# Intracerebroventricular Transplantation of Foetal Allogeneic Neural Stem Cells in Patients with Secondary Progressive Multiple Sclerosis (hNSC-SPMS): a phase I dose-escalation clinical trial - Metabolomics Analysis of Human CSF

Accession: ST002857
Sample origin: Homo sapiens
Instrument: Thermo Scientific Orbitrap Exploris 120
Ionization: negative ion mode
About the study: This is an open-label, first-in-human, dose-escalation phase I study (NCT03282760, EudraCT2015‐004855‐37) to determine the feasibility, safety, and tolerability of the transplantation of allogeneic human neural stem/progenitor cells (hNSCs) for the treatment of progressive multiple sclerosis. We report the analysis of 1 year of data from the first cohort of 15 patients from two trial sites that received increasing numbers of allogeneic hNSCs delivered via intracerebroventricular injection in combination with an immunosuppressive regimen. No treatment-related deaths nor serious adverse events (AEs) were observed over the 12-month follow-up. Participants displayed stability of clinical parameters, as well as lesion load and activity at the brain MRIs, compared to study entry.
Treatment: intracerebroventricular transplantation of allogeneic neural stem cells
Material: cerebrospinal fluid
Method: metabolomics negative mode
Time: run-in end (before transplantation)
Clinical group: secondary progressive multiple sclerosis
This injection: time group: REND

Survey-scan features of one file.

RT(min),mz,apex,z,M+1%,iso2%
0.06,93.0207,8.6e4,-,-,-
0.09,93.0207,8.9e4,-,-,-
0.14,115.0513,1.1e5,-,-,-
0.15,93.0207,9.1e4,-,-,-
0.17,155.0018,1.4e5,-,-,-
0.19,93.0207,9.3e4,-,-,-
0.21,93.0207,9.9e4,-,-,-
0.22,121.0295,6.2e4,-,-,-
0.22,157.1234,1.1e5,-,-,-
0.25,101.0608,8.5e4,-,-,-
0.26,93.0207,9.9e4,-,-,-
0.27,86.0248,1.1e5,-,-,-
0.31,115.0765,9.8e4,-,-,-
0.31,93.0207,1.0e5,-,-,-
0.34,94.9806,1.3e5,-,-,-
0.35,124.0404,7.0e4,-,-,-
0.36,93.0207,1.1e5,-,-,-
0.44,93.0207,1.0e5,-,-,-
0.44,121.0296,6.5e4,-,-,-
0.46,68.0142,1.4e5,-,-,-
0.47,109.0408,6.3e4,-,-,-
0.49,203.0231,1.1e5,-,-,-
0.50,166.9937,8.3e4,-,-,-
0.54,325.0654,1.4e5,1,19,-
0.55,85.0295,1.8e5,-,-,-
0.55,216.8538,9.3e4,-,-,-
0.55,627.2074,8.2e4,2,64,-
0.55,244.9395,6.1e5,-,-,-
0.55,200.9497,3.1e5,-,-,-
0.55,156.9599,1.8e5,-,-,-
0.55,403.0087,1.4e5,-,-,-
0.55,432.1261,1.2e5,-,-,-
0.56,101.0244,6.6e5,1,6,-
0.56,87.0087,2.9e5,-,-,-
0.56,215.5593,2.6e5,2,20,-
0.56,115.0401,1.1e5,-,-,-
0.56,358.5370,9.7e4,-,-,-
0.56,115.0765,9.3e4,-,-,-
0.56,196.8853,3.3e5,-,-,-
0.56,118.9421,1.1e5,-,-,-
0.56,329.9405,1.0e5,-,-,-
0.56,109.0408,7.8e4,-,-,-
0.56,86.0248,1.1e5,-,-,-
0.56,87.0452,9.1e4,-,-,-
0.56,521.6428,7.6e4,-,-,-
0.57,184.9548,1.0e6,1,6,3
0.57,290.9451,6.9e5,-,-,-
0.57,401.0508,4.9e5,-,-,-
0.57,196.8853,4.8e5,-,-,-
0.57,213.0017,3.4e5,1,12,-
0.57,273.0103,3.2e5,1,12,16
0.57,293.9429,2.0e5,-,-,-
0.57,185.9550,1.3e5,-,-,-
0.57,447.9588,1.1e5,-,-,-
0.57,101.0608,8.8e4,-,-,-
0.57,291.9446,8.2e4,-,-,-
0.57,304.9821,7.9e4,-,-,-
0.57,367.8864,7.4e4,-,-,-
0.57,247.4383,6.9e4,-,-,-
0.57,220.9218,6.4e4,-,-,-
0.57,203.9474,5.0e5,1,7,-
0.57,98.0248,2.3e5,-,-,-
0.57,439.9639,2.0e5,-,-,-
0.57,405.0286,1.7e5,-,-,-
0.57,168.9993,1.6e5,-,-,-
0.57,254.9493,1.6e5,-,-,-
0.57,420.9938,1.4e5,-,-,-
0.57,178.9632,9.8e4,-,-,-
0.57,259.8394,9.3e4,-,-,-
0.57,272.9345,7.8e4,-,-,-
0.57,256.9395,7.8e4,-,-,-
0.57,182.9602,7.2e4,-,-,-
0.57,330.9380,6.7e4,-,-,-
0.57,421.0560,6.7e4,-,-,-
0.57,537.9318,6.3e4,-,-,-
0.58,202.9496,7.2e5,1,5,42
0.58,292.9449,2.4e5,-,-,-
0.58,328.9426,1.6e5,-,-,-
0.58,461.1463,1.5e5,-,-,-
0.58,91.0221,1.3e5,-,-,-
0.58,353.8990,1.2e5,-,-,-
0.58,140.9650,1.0e5,-,-,-
0.58,116.9492,9.3e4,-,-,-
0.58,294.9933,8.9e4,-,-,-
0.58,443.8720,8.8e4,-,-,-
0.58,425.0031,8.7e4,-,-,-
0.58,113.0357,8.5e4,-,-,-
0.58,178.9508,8.3e4,-,-,-
0.58,244.9979,8.2e4,-,-,-
0.58,334.9751,7.7e4,-,-,-
0.58,358.0449,7.6e4,-,-,-
0.58,460.9485,7.3e4,-,-,-
0.58,276.8422,6.6e4,-,-,-
0.58,600.1977,6.6e4,-,-,-
0.58,175.9526,6.5e4,-,-,-
0.58,246.9394,1.3e6,1,6,39
0.58,310.9692,4.9e5,1,6,-
0.58,83.0251,4.3e5,-,-,-
0.58,438.9665,3.4e5,-,-,-
0.58,345.9045,2.7e5,-,-,-
0.58,406.9924,2.3e5,1,11,-
0.58,247.9372,2.1e5,-,-,-
0.58,326.9341,2.1e5,-,-,-
0.58,442.8743,1.9e5,-,-,-
0.58,274.9722,1.5e5,-,-,-
0.58,310.9532,1.4e5,-,-,-
0.58,440.9612,1.4e5,-,-,-
0.58,366.8886,1.2e5,-,-,-
0.58,444.8698,7.6e4,-,-,-
0.58,312.9537,6.5e4,-,-,-
0.59,344.9067,5.9e5,-,-,-
0.59,346.9022,2.8e5,-,-,-
0.59,115.0513,1.3e5,-,-,-
0.59,536.9338,1.2e5,-,-,-
0.59,294.9404,9.3e4,-,-,-
0.59,240.8958,8.6e4,-,-,-
0.59,424.9016,7.7e4,-,-,-
0.59,254.9816,4.1e5,-,-,-
0.59,248.9786,2.5e5,-,-,-
0.59,196.9232,2.5e5,-,-,-
0.59,293.0450,2.1e5,-,-,-
0.59,250.9325,7.6e4,-,-,-
0.60,237.0075,1.3e6,1,9,-
0.60,264.9433,3.9e5,-,-,-
0.60,132.9002,2.0e5,-,-,-
0.60,137.8918,1.7e5,-,-,-
0.60,192.9584,1.3e5,-,-,-
0.60,289.9909,1.1e5,-,-,-
0.60,175.0136,1.0e5,-,-,-
0.60,285.0729,8.5e5,1,15,-
0.60,435.0450,7.7e5,1,15,-
0.60,283.9140,7.7e5,-,-,-
0.60,188.8565,4.0e5,-,-,-
0.60,289.0678,2.9e5,-,-,-
0.60,599.1943,2.5e5,-,-,-
0.60,156.9159,2.0e5,-,-,-
0.60,242.0670,1.9e5,-,-,-
0.60,94.9808,1.8e5,-,-,-
0.60,302.0518,1.7e5,-,-,-
0.60,189.8542,1.5e5,-,-,-
0.60,271.0572,1.4e5,-,-,-
0.60,217.0162,1.3e5,-,-,-
0.60,180.9024,9.9e4,-,-,-
0.60,252.8735,8.7e4,-,-,-
0.60,330.8419,8.5e4,-,-,-
0.60,335.0428,7.4e4,-,-,-
0.60,161.0456,9.3e5,-,-,-
0.60,98.9559,5.7e5,-,-,-
0.60,216.9094,5.6e5,-,-,-
0.60,145.0143,2.6e5,-,-,-
0.60,482.1611,1.7e5,-,-,-
0.60,158.9391,1.3e5,-,-,-
0.60,261.0728,1.2e5,-,-,-
0.60,152.9366,9.6e4,-,-,-
0.60,220.9534,7.6e4,-,-,-
0.60,286.8239,6.8e4,-,-,-
0.61,85.0294,1.1e6,-,-,-
0.61,205.0353,8.0e5,1,13,-
0.61,94.9251,7.9e5,-,-,-
0.61,154.9188,5.5e5,-,-,-
0.61,209.0302,5.3e5,-,-,-
0.61,260.0776,5.3e5,-,-,-
0.61,135.8948,5.2e5,-,-,-
0.61,133.0143,5.1e5,-,-,-
0.61,174.0409,4.1e5,-,-,-
0.61,197.8080,3.1e5,-,-,-
0.61,210.0286,2.6e5,-,-,-
0.61,189.0041,2.4e5,-,-,-
0.61,128.0353,2.1e5,-,-,-
0.61,268.8511,1.7e5,-,-,-
0.61,299.0934,1.6e5,-,-,-
0.61,207.0145,1.5e5,-,-,-
0.61,97.9595,1.4e5,-,-,-
0.61,98.9643,1.4e5,-,-,-
0.61,266.9404,1.3e5,-,-,-
0.61,103.0037,1.2e5,-,-,-
0.61,284.0888,9.9e4,-,-,-
0.61,72.9931,9.8e4,-,-,-
0.61,233.0474,9.1e4,-,-,-
0.61,201.0708,9.1e4,-,-,-
0.61,264.0547,8.8e4,-,-,-
0.61,289.0372,7.3e4,-,-,-
0.61,98.0070,6.3e4,-,-,-
0.61,202.0722,7.2e5,-,-,-
0.61,132.9368,4.1e5,-,-,-
0.61,178.9051,4.1e5,-,-,-
0.61,193.0352,4.1e5,-,-,-
0.61,206.8604,3.8e5,-,-,-
0.61,146.0459,3.3e5,-,-,-
0.61,179.9030,3.2e5,-,-,-
0.61,163.0249,3.0e5,-,-,-
0.61,154.9986,2.4e5,-,-,-
0.61,221.0125,1.5e5,-,-,-
0.61,125.9464,1.4e5,-,-,-
0.61,181.9001,1.2e5,-,-,-
0.61,118.9986,1.2e5,-,-,-
0.61,209.0127,1.0e5,-,-,-
0.61,187.0250,1.0e5,-,-,-
0.61,132.0303,1.0e5,-,-,-
0.61,228.8424,8.9e4,-,-,-
0.61,285.9156,6.4e4,-,-,-
0.62,171.0064,1.2e6,-,-,-
0.62,286.9088,3.8e5,-,-,-
0.62,573.1084,3.3e5,-,-,-
0.62,208.8574,2.4e5,-,-,-
0.62,423.0739,2.0e5,-,-,-
0.62,189.0403,1.9e5,-,-,-
0.62,264.9055,1.8e5,-,-,-
0.62,344.0754,1.8e5,-,-,-
0.62,89.9697,1.6e5,-,-,-
0.62,123.9493,1.1e5,-,-,-
0.62,543.1591,1.1e5,-,-,-
0.62,367.2434,1.0e5,-,-,-
0.62,275.1250,1.0e5,-,-,-
0.62,266.9013,9.5e4,-,-,-
0.62,263.0091,9.4e4,-,-,-
0.62,182.8977,8.3e4,-,-,-
0.62,220.9158,8.2e4,-,-,-
0.62,482.1020,7.9e4,-,-,-
0.62,241.0119,6.9e5,-,-,-
0.62,481.6595,3.6e5,-,-,-
0.62,188.0564,3.2e5,-,-,-
0.62,130.9986,3.0e5,-,-,-
0.62,248.0234,2.9e5,-,-,-
0.62,285.9110,2.5e5,-,-,-
0.62,231.0987,2.4e5,-,-,-
0.62,98.9668,2.1e5,-,-,-
0.62,195.8109,2.0e5,-,-,-
0.62,302.0994,1.9e5,-,-,-
0.62,99.0088,1.6e5,-,-,-
0.62,152.9959,1.0e5,-,-,-
0.62,632.2048,8.9e4,-,-,-
0.62,153.8686,7.7e4,-,-,-
0.62,199.0378,7.3e4,-,-,-
0.62,86.0328,7.2e4,-,-,-
0.62,432.0915,6.8e4,-,-,-
0.63,274.1045,1.2e6,1,13,-
0.63,112.0121,7.0e5,-,-,-
0.63,267.0722,6.5e5,-,-,-
0.63,96.9697,4.2e5,-,-,-
0.63,88.9880,3.7e5,-,-,-
0.63,558.1676,3.6e5,-,-,-
0.63,647.1278,2.6e5,1,38,-
0.63,117.0193,2.2e5,-,-,-
0.63,204.0336,1.9e5,-,-,-
0.63,290.0883,1.8e5,-,-,-
0.63,288.7784,1.7e5,3,64,-
0.63,497.6587,1.6e5,-,-,-
0.63,785.0015,1.5e5,-,-,-
0.63,835.3421,1.5e5,-,-,-
0.63,501.0867,9.5e4,-,-,-
0.63,170.0459,8.4e4,-,-,-
0.63,659.3309,8.2e4,-,-,-
0.63,147.0299,8.8e5,-,-,-
0.63,499.0894,4.3e5,-,-,-
0.63,333.0595,3.6e5,-,-,-
0.63,72.9431,3.3e5,-,-,-
0.63,78.9591,2.2e5,-,-,-
0.63,396.1148,2.1e5,-,-,-
0.63,307.1148,2.1e5,-,-,-
0.63,180.9005,2.0e5,-,-,-
0.63,259.0225,1.8e5,-,-,-
0.63,197.0222,1.6e5,-,-,-
0.63,353.0595,1.5e5,-,-,-
0.63,211.0013,1.5e5,-,-,-
0.63,225.0616,1.1e5,-,-,-
0.63,245.1143,9.8e4,-,-,-
0.63,301.9827,8.6e4,-,-,-
0.63,143.0350,7.2e4,-,-,-
0.64,75.0088,7.6e5,-,-,-
0.64,179.0561,6.2e5,-,-,-
0.64,70.9461,4.6e5,-,-,-
0.64,149.0456,4.3e5,-,-,-
0.64,142.9729,4.2e5,-,-,-
0.64,230.0670,2.9e5,-,-,-
0.64,195.9759,2.7e5,-,-,-
0.64,694.0012,2.6e5,-,-,-
0.64,695.3332,2.5e5,-,-,-
0.64,838.6715,2.5e5,-,-,-
0.64,193.9789,2.4e5,-,-,-
0.64,836.6743,2.1e5,-,-,-
0.64,355.0881,1.9e5,-,-,-
0.64,254.0783,1.8e5,-,-,-
0.64,498.9905,1.7e5,-,-,-
0.64,116.9514,1.6e5,-,-,-
0.64,199.8050,1.5e5,-,-,-
0.64,840.0029,1.4e5,-,-,-
0.64,197.9733,1.4e5,-,-,-
0.64,326.0650,1.2e5,-,-,-
0.64,328.4843,9.6e4,-,-,-
0.64,782.3405,9.0e4,-,-,-
0.64,105.0194,1.1e6,-,-,-
0.64,191.0558,5.5e5,-,-,-
0.64,140.9759,3.4e5,-,-,-
0.64,170.8295,3.1e5,-,-,-
0.64,838.0066,3.0e5,-,-,-
0.64,296.0380,2.7e5,-,-,-
0.64,695.9984,2.6e5,-,-,-
0.64,365.2464,2.4e5,-,-,-
0.64,87.9726,2.2e5,-,-,-
0.64,836.0092,2.0e5,1,51,-
0.64,169.8316,2.0e5,-,-,-
0.64,259.0129,1.8e5,-,-,-
0.64,229.0120,1.2e5,-,-,-
0.64,172.8322,8.0e4,-,-,-
0.65,148.8639,1.3e6,-,-,-
0.65,248.9658,7.3e5,-,-,-
0.65,497.0928,7.1e5,-,-,-
0.65,571.1117,5.4e5,1,42,-
0.65,170.8334,4.2e5,-,-,-
0.65,645.1305,3.1e5,1,60,-
0.65,172.8304,2.1e5,-,-,-
0.65,160.8421,2.0e5,-,-,-
0.65,262.7840,1.2e6,-,-,-
0.65,182.9472,1.2e6,-,-,-
0.65,154.9337,1.1e6,-,-,-
0.65,204.8254,1.0e6,-,-,-
0.65,184.9443,8.0e5,-,-,-
0.65,202.8283,7.2e5,-,-,-
0.65,264.7810,6.8e5,-,-,-
0.65,156.9310,2.9e5,-,-,-
0.65,500.0905,1.2e5,-,-,-
0.66,682.4997,8.2e5,-,-,-
0.66,674.5114,1.4e6,-,-,-
0.66,624.5409,1.1e6,-,-,-
0.66,508.6235,1.0e6,-,-,-
0.66,850.3843,9.5e5,-,-,-
0.66,156.8778,5.4e5,-,-,-
0.66,192.9885,5.4e5,-,-,-
0.66,636.5207,4.7e5,-,-,-
0.67,576.5650,1.3e6,-,-,-
0.67,206.9387,1.3e6,-,-,-
0.67,286.7720,1.0e6,-,-,-
0.67,282.7778,9.9e5,-,-,-
0.67,260.9791,6.7e5,-,-,-
0.67,108.9020,5.6e5,-,-,-
0.67,110.8990,3.7e5,-,-,-
0.67,205.0175,6.9e5,-,-,-
0.67,124.9914,5.7e5,-,-,-
0.68,350.9631,1.3e6,-,-,-
0.68,177.0405,9.1e5,-,-,-
0.68,403.0212,7.8e5,-,-,-
0.68,581.0428,7.1e5,-,-,-
0.68,80.9169,6.8e5,-,-,-
0.68,219.0455,6.0e5,-,-,-
0.68,199.0224,4.6e5,-,-,-
0.68,74.9619,4.3e5,-,-,-
0.68,176.0096,4.1e5,-,-,-
0.68,402.9742,1.3e6,-,-,-
0.68,349.0493,1.3e6,-,-,-
0.68,267.0463,1.2e6,-,-,-
0.68,715.0382,1.2e6,-,-,-
0.68,431.0524,1.1e6,-,-,-
0.68,309.0681,9.8e5,-,-,-
0.68,391.0711,9.5e5,-,-,-
0.68,187.0378,9.3e5,-,-,-
0.68,619.0198,9.3e5,-,-,-
0.68,550.9490,9.0e5,-,-,-
0.68,358.9953,8.7e5,-,-,-
0.68,632.9519,8.1e5,-,-,-
0.68,267.0721,7.4e5,-,-,-
0.68,484.9773,7.2e5,-,-,-
0.68,714.9552,6.3e5,-,-,-
0.68,159.0300,6.1e5,-,-,-
0.68,404.9714,5.8e5,-,-,-
0.68,276.9918,5.6e5,-,-,-
0.68,200.0541,5.6e5,-,-,-
0.68,125.0244,5.2e5,-,-,-
0.68,440.9984,5.0e5,-,-,-
0.68,701.0230,4.9e5,-,-,-
0.68,567.0272,3.4e5,-,-,-
0.68,306.9556,3.4e5,-,-,-
0.68,156.9650,3.2e5,-,-,-
0.68,388.9584,2.6e5,-,-,-
0.68,186.0384,2.0e5,-,-,-
0.69,261.0592,1.4e6,-,-,-
0.69,739.0000,9.5e5,-,-,-
0.69,130.0622,9.5e5,-,-,-
0.69,325.1254,9.4e5,-,-,-
0.69,235.0201,7.1e5,-,-,-
0.69,403.0835,6.9e5,-,-,-
0.69,130.0510,6.4e5,-,-,-
0.69,118.0510,6.2e5,-,-,-
0.69,320.9971,6.0e5,-,-,-
0.69,211.0823,5.9e5,-,-,-
0.69,213.0493,5.4e5,-,-,-
0.69,724.9841,5.3e5,-,-,-
0.69,821.0028,4.9e5,-,-,-
0.69,473.0742,4.7e5,-,-,-
0.69,317.0231,4.5e5,-,-,-
0.69,249.0469,3.8e5,-,-,-
0.69,567.0061,3.4e5,-,-,-
0.69,133.0506,3.3e5,-,-,-
0.69,298.1144,3.2e5,-,-,-
0.69,197.0671,3.1e5,-,-,-
0.69,74.0248,3.1e5,-,-,-
0.69,590.9410,2.6e5,-,-,-
0.69,806.9872,2.4e5,-,-,-
0.69,439.0187,1.6e5,-,-,-
0.69,154.0622,1.1e6,-,-,-
